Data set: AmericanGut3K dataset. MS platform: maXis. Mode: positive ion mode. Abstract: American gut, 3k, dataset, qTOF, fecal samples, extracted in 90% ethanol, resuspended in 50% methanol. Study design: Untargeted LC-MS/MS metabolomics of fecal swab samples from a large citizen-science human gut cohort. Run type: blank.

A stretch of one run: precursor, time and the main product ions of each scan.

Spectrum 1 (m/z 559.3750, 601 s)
{"peaks": [[559.3777,100],[557.5153,15],[557.4554,16],[557.4084,14],[557.3691,27],[556.3765,20],[515.3184,23],[496.7572,11],[457.2651,10],[313.2491,8],[296.3313,9],[283.2794,12],[203.1336,10],[146.9170,13]]}

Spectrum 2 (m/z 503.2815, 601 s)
{"peaks": [[503.2856,100],[501.3457,12],[459.2763,9],[457.2834,11],[437.1920,4],[413.2726,4],[400.2402,7],[399.2475,7],[341.1950,5],[337.2366,5],[313.1987,6],[312.8035,4],[184.8917,7],[140.0721,8]]}

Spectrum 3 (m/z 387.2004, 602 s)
{"peaks": [[387.1982,100],[385.3395,9],[385.2592,21],[370.2784,3],[346.9879,4],[343.9980,5],[341.7934,3],[341.1866,6],[338.3401,3],[215.1228,3],[165.0459,3],[114.0636,3],[82.9425,3],[80.9461,3]]}

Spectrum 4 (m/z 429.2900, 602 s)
{"peaks": [[427.3017,100],[427.2541,26],[427.1632,19],[423.4974,6],[404.9995,7],[358.2617,7],[246.0270,10],[222.1431,8],[212.1649,11],[200.0224,9],[190.9737,7],[165.0912,13],[118.0950,10],[109.0969,8]]}

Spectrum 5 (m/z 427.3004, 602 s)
{"peaks": [[427.3030,100],[425.3358,8],[425.2879,4],[369.1690,3],[310.8330,7],[275.1329,3],[258.9587,3],[258.8921,4],[255.1234,5],[239.1388,4],[224.1620,4],[140.0701,4],[90.9777,10],[78.9760,4]]}

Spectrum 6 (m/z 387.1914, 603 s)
{"peaks": [[385.3011,12],[385.2544,100],[384.9951,11],[384.3146,15],[342.2063,15],[341.1963,41],[339.3455,8],[331.1850,9],[330.1552,10],[304.9741,9],[284.1913,11],[179.0392,8],[136.1220,9],[90.9810,18]]}

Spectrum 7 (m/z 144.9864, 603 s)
{"peaks": [[131.9601,27],[122.9653,4],[121.9667,100]]}

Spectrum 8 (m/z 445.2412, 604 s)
{"peaks": [[445.2397,100],[443.3398,17],[443.2988,25],[443.2331,4],[442.3676,4],[399.2076,5],[355.8021,4],[343.2203,5],[341.1896,7],[326.9816,5],[310.2209,4],[299.2350,7],[285.1302,5],[159.0829,4]]}

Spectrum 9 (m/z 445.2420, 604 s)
{"peaks": [[445.2425,100],[443.3294,25],[443.3014,32],[428.9507,6],[399.2363,17],[390.1087,6],[381.1616,5],[378.3215,6],[332.8498,7],[307.1872,8],[284.8171,6],[188.9748,10],[107.9670,8]]}

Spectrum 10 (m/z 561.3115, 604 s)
{"peaks": [[559.5188,33],[559.3788,100],[559.1273,6],[515.3391,9],[498.9347,7],[457.2750,9],[393.1782,5],[355.3170,5],[343.7299,5],[310.3014,7],[282.2793,13],[273.1360,6],[220.0979,7],[119.0846,5]]}

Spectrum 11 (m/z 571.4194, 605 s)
{"peaks": [[571.4178,100],[569.3939,18],[569.3073,13],[568.5472,7],[568.4100,10],[529.0179,8],[494.3256,9],[437.1808,7],[407.3127,8],[390.8246,6],[366.9559,7],[265.1957,6],[233.1727,6],[111.1196,6]]}

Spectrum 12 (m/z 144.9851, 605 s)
{"peaks": [[144.9843,25],[131.9616,44],[122.9670,5],[121.9666,100]]}

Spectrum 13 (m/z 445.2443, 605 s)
{"peaks": [[445.2420,100],[443.3345,43],[443.2946,13],[442.9494,5],[429.1717,8],[428.2757,4],[400.2467,9],[399.2318,11],[386.9851,4],[341.1929,7],[226.1150,5],[217.0592,10],[132.9897,5],[80.9477,6]]}

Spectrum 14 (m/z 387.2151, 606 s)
{"peaks": [[385.3320,13],[385.2572,100],[385.1609,14],[341.1913,71],[325.3174,12],[221.1104,11],[218.9138,14],[174.1398,20],[154.9637,13],[140.0669,15],[140.0452,12],[107.9663,18]]}

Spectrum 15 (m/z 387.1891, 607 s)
{"peaks": [[385.2538,100],[369.2665,11],[344.2061,12],[341.1883,75],[252.8763,15],[250.1045,12],[237.0984,14],[225.1072,17],[183.0017,23],[147.1240,17],[133.0854,14],[123.0854,18]]}

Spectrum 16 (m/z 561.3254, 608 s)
{"peaks": [[561.3206,76],[559.5220,39],[559.3790,100],[559.3172,8],[559.1432,3],[558.8817,5],[517.9882,4],[515.3182,7],[515.0978,5],[398.2541,4],[310.3157,11],[282.2774,5],[178.9058,3],[82.0357,3]]}

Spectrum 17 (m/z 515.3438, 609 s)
{"peaks": [[515.3501,100],[513.7856,4],[513.3432,6],[513.1161,4],[477.9823,5],[460.4135,5],[378.9918,4],[349.2010,4],[216.9183,4],[196.1253,4],[142.9431,3],[124.9392,5],[90.9783,4],[85.1009,4]]}

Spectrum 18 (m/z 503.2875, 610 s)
{"peaks": [[503.2824,100],[501.3297,10],[501.0062,3],[497.8882,3],[489.3020,4],[482.9825,4],[457.2707,7],[443.0770,5],[364.1414,5],[351.1469,4],[334.9740,4],[298.9773,3],[244.1004,4],[165.9244,4]]}

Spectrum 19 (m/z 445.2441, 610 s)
{"peaks": [[445.2408,100],[443.3318,26],[443.3027,22],[443.2404,4],[428.3592,5],[425.2805,5],[401.2694,7],[401.2252,4],[399.2292,4],[307.0325,5],[281.0341,4],[280.0756,4],[183.0650,4],[107.9682,4]]}

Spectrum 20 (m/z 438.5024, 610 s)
{"peaks": [[438.5019,100],[436.1656,3],[395.2514,5],[368.9907,3],[356.2878,4],[273.1366,3],[254.9465,4],[186.2288,4],[98.9862,5],[87.0461,5]]}

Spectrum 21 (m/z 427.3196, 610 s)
{"peaks": [[425.3318,64],[424.4945,42],[384.2287,53],[363.9874,47],[290.9922,100],[216.9246,51],[198.0277,67],[189.1663,73],[175.1331,42],[175.0384,36],[90.9769,80]]}

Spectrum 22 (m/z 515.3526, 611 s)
{"peaks": [[515.3556,100],[512.5187,5],[512.4182,4],[475.0287,3],[469.3076,4],[447.2509,4],[389.7892,4],[376.9788,3],[344.9993,4],[336.7984,4],[270.2409,3],[257.2722,4],[256.2690,4],[246.0047,4]]}

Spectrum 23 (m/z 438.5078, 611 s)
{"peaks": [[438.5028,100],[423.2701,5],[403.1408,5],[377.1582,4],[373.2583,5],[319.1873,3],[253.8730,5],[235.0423,3],[208.0593,4],[206.1368,7],[178.1702,5],[137.1316,5],[98.9865,9],[84.0152,6]]}

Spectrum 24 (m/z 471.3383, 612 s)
{"peaks": [[469.5239,100],[469.4194,55],[469.3530,94],[468.4873,73],[468.4352,88],[432.9585,100],[425.2860,49],[423.3356,70],[419.2351,85],[252.8820,58],[226.2173,67],[81.0705,55]]}

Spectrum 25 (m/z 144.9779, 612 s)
{"peaks": [[131.9635,28],[123.9668,3],[122.9660,10],[121.9661,100],[104.0453,5]]}

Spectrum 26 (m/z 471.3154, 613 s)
{"peaks": [[469.4168,34],[469.2119,36],[468.5504,80],[468.4213,100],[468.2263,32],[462.8533,43],[450.9753,39],[427.2407,34],[405.9677,39],[286.9877,52],[233.0401,61],[205.1854,36],[117.9584,38]]}

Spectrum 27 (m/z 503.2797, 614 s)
{"peaks": [[503.2832,100],[501.3694,4],[501.3366,5],[500.9785,4],[463.0000,4],[457.2843,11],[339.1103,3],[332.1720,3],[292.9601,3],[273.1347,3],[265.0242,4],[246.8476,4],[204.0903,4],[183.0648,3]]}

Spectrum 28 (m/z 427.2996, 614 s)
{"peaks": [[427.3049,100],[425.3694,5],[425.2157,5],[408.9994,6],[406.6892,5],[403.1517,6],[385.9916,5],[309.1704,5],[218.9261,7],[190.9515,6],[145.0981,9],[133.1066,7],[97.0676,7],[90.9715,6]]}

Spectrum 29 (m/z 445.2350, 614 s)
{"peaks": [[443.3369,84],[443.3000,100],[442.4762,17],[400.2496,14],[399.2362,19],[377.1693,18],[351.2122,17],[286.0767,15],[276.0358,12],[212.0605,17],[198.0168,15],[185.0393,13],[107.9678,18],[87.0434,19]]}

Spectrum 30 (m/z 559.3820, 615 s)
{"peaks": [[559.3876,100],[557.3796,10],[556.3962,16],[537.3616,8],[515.3224,22],[515.1199,8],[260.9280,7],[227.9589,7],[189.1022,9],[183.0643,9],[158.9576,7],[123.0427,7],[117.0886,8],[87.0437,16]]}

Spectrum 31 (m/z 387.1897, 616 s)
{"peaks": [[385.3028,21],[385.2553,100],[367.1866,12],[357.4026,14],[346.9904,21],[341.1961,36],[318.9955,14],[296.3219,14],[240.2315,14],[177.1093,19],[136.9619,15],[95.0872,15],[87.0467,17],[80.9499,15]]}

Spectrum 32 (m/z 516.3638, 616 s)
{"peaks": [[513.5293,77],[513.4927,54],[513.3788,80],[506.9072,77],[472.9679,63],[469.3172,57],[466.7234,97],[417.2289,63],[306.8264,100],[290.8217,77],[245.9838,54],[244.1822,71],[205.0348,71],[177.1102,80]]}

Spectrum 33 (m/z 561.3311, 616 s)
{"peaks": [[561.3256,100],[559.5173,57],[559.3806,85],[519.4695,6],[516.5295,5],[515.8112,5],[515.3223,12],[469.3029,5],[457.2791,7],[310.3069,5],[309.0901,5],[282.2757,12],[222.9862,5],[90.9795,4]]}

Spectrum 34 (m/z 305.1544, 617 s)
{"peaks": [[305.1561,100],[303.1451,11],[259.1371,5],[158.9636,7]]}

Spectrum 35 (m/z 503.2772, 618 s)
{"peaks": [[503.2832,100],[501.3860,4],[501.3276,10],[501.1892,3],[464.9610,3],[457.2754,15],[456.2674,2],[399.2270,3],[333.0140,2],[326.3855,4],[324.2040,3],[278.0588,2],[172.1019,3],[119.0933,2]]}

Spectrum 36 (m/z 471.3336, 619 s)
{"peaks": [[471.3326,100],[469.3538,5],[469.3200,5],[469.2175,5],[468.5337,6],[468.4095,5],[468.3499,6],[400.9433,5],[369.2310,5],[242.8445,4],[230.1011,5],[196.9579,7],[147.1171,4],[81.0724,4]]}

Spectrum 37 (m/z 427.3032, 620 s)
{"peaks": [[427.3009,100],[425.3629,5],[425.2903,5],[425.2108,8],[425.1473,5],[409.1919,6],[359.9615,5],[287.1555,5],[260.9926,5],[240.9247,5],[240.0822,8],[190.9068,6],[146.9761,7],[138.0612,7]]}

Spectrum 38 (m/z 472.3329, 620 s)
{"peaks": [[472.3270,100],[470.4018,33],[470.3081,49],[469.5480,31],[469.3523,27],[469.2723,30],[430.9487,23],[427.2636,39],[318.0973,28],[305.2428,30],[252.0447,28],[175.9511,33],[147.1187,39],[90.9775,27]]}

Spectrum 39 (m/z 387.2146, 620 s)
{"peaks": [[385.2552,100],[385.2016,12],[385.0738,14],[344.1965,12],[342.2072,23],[341.1927,51],[331.9962,13],[330.7303,17],[326.9598,12],[325.1811,19],[296.3371,14],[220.9594,12],[219.0558,21],[150.9989,13]]}

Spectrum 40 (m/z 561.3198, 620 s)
{"peaks": [[561.3263,100],[559.5197,50],[559.3801,100],[559.2787,5],[557.4297,5],[515.3865,6],[515.3320,5],[513.3787,4],[473.2845,4],[415.2241,5],[413.0125,7],[395.8596,5],[189.0164,5],[80.9478,5]]}

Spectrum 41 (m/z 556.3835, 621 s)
{"peaks": [[556.3813,71],[554.4471,90],[554.3858,67],[554.3437,86],[554.2973,62],[553.8585,90],[553.2831,86],[457.2692,71],[285.0102,64],[205.1566,79],[184.8930,64],[175.1320,74],[161.1378,81],[87.0438,100]]}

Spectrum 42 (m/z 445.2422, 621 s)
{"peaks": [[445.2456,100],[443.3354,19],[443.2946,19],[443.2288,8],[443.1802,7],[399.2346,26],[399.1553,4],[353.2307,13],[345.1918,6],[329.0688,6],[299.1685,4],[237.1477,5],[184.0831,6],[87.0334,8]]}

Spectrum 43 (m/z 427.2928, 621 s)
{"peaks": [[424.9743,49],[369.1466,70],[331.2465,100],[193.0065,49],[186.2267,68]]}

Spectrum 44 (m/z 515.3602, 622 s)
{"peaks": [[515.3572,100],[483.3595,5],[477.0272,4],[398.1891,5],[384.2960,7],[322.1430,7],[243.9450,5],[240.9636,4],[190.8994,5],[183.0594,5],[180.1088,4],[173.0230,7],[168.0430,4],[137.0603,5]]}

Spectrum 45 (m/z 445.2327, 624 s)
{"peaks": [[445.2393,100],[443.3306,19],[425.2154,6],[423.0099,3],[400.2416,3],[399.2330,14],[356.1763,4],[320.0094,5],[310.9870,3],[283.1440,4],[276.2230,4],[192.0700,4],[89.0589,3],[80.9472,3]]}

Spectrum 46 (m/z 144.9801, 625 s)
{"peaks": [[144.9835,36],[131.9627,23],[123.9671,8],[121.9659,100]]}

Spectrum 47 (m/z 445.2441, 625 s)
{"peaks": [[445.2378,100],[443.3098,26],[429.0193,4],[427.3655,5],[401.1258,5],[400.2474,5],[399.2359,15],[399.1859,4],[361.0111,5],[341.1895,5],[339.2295,4],[277.0653,5],[233.1726,5],[221.1376,5]]}

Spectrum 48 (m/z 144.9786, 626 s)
{"peaks": [[144.9825,17],[131.9628,24],[121.9657,100]]}

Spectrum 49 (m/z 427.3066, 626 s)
{"peaks": [[427.3006,100],[425.2842,21],[425.2081,11],[383.2365,7],[319.2976,6],[261.0681,6],[226.9440,6],[219.1194,10],[189.0835,9],[184.8920,6],[90.9770,7]]}

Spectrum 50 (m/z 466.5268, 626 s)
{"peaks": [[464.4981,75],[464.2994,58],[451.3298,60],[421.3599,100],[272.2681,90],[265.1751,65],[239.1206,62],[214.2396,62],[163.1429,70],[142.0590,88],[133.1014,68],[102.1307,75],[81.0723,82],[80.0457,92]]}

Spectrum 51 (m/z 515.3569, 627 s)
{"peaks": [[515.3547,100],[513.4238,3],[513.3491,4],[512.8159,2],[473.2629,7],[470.3590,3],[384.9991,2],[354.2198,3],[350.9969,4],[291.2115,3],[283.2538,3],[202.2167,5],[111.1143,5],[90.9776,5]]}

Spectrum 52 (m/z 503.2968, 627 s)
{"peaks": [[501.3740,100],[501.3195,76],[464.9839,35],[457.2570,60],[457.1215,24],[437.2004,28],[399.2275,24],[334.9924,44],[296.1055,25],[291.1056,24],[259.0933,29],[208.1387,34],[152.9208,27],[140.0683,33]]}

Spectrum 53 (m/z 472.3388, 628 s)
{"peaks": [[472.3333,100],[469.3451,18],[468.9939,22],[461.2683,21],[452.1009,17],[451.3099,26],[429.0413,19],[353.2167,23],[331.2113,19],[286.9561,27],[187.0364,30],[148.9802,19],[135.0032,23],[87.0435,25]]}

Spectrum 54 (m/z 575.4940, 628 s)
{"peaks": [[573.3608,100],[573.0336,8],[564.7915,9],[536.9434,8],[531.3052,7],[515.3321,8],[470.3351,11],[430.2644,7],[371.2371,9],[343.9458,8],[299.0007,7],[254.2513,10],[233.1126,8],[101.0598,7]]}

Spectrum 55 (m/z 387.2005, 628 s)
{"peaks": [[387.2037,100],[385.2980,6],[385.2565,18],[368.3922,6],[341.1982,11],[319.0930,7],[302.0752,5],[299.0399,6],[287.1241,5],[239.1270,9],[218.9280,5],[217.1026,5],[141.0166,7],[100.0795,5]]}

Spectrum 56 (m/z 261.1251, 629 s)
{"peaks": [[234.1293,76],[218.1233,100],[90.9752,88]]}

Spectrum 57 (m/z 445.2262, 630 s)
{"peaks": [[443.3358,100],[443.2918,82],[442.9889,20],[403.0323,19],[400.2372,25],[399.2414,16],[375.2542,25],[353.2227,17],[341.1864,22],[255.2345,19],[208.1177,20],[177.1086,19],[93.9226,14]]}

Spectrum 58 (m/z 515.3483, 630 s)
{"peaks": [[515.3525,100],[513.5049,7],[513.4072,4],[512.9828,7],[512.2553,4],[512.2001,4],[507.8188,5],[469.3224,6],[367.8138,4],[349.1897,5],[312.1307,4],[287.0931,4],[267.9879,6],[177.0519,4]]}

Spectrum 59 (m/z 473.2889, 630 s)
{"peaks": [[471.3282,100],[471.2629,5],[470.8737,5],[470.3399,5],[433.0036,5],[429.9918,4],[409.0149,4],[407.1364,6],[404.0255,4],[270.8793,4],[267.1689,4],[261.1877,7],[237.0446,4],[144.9931,8]]}
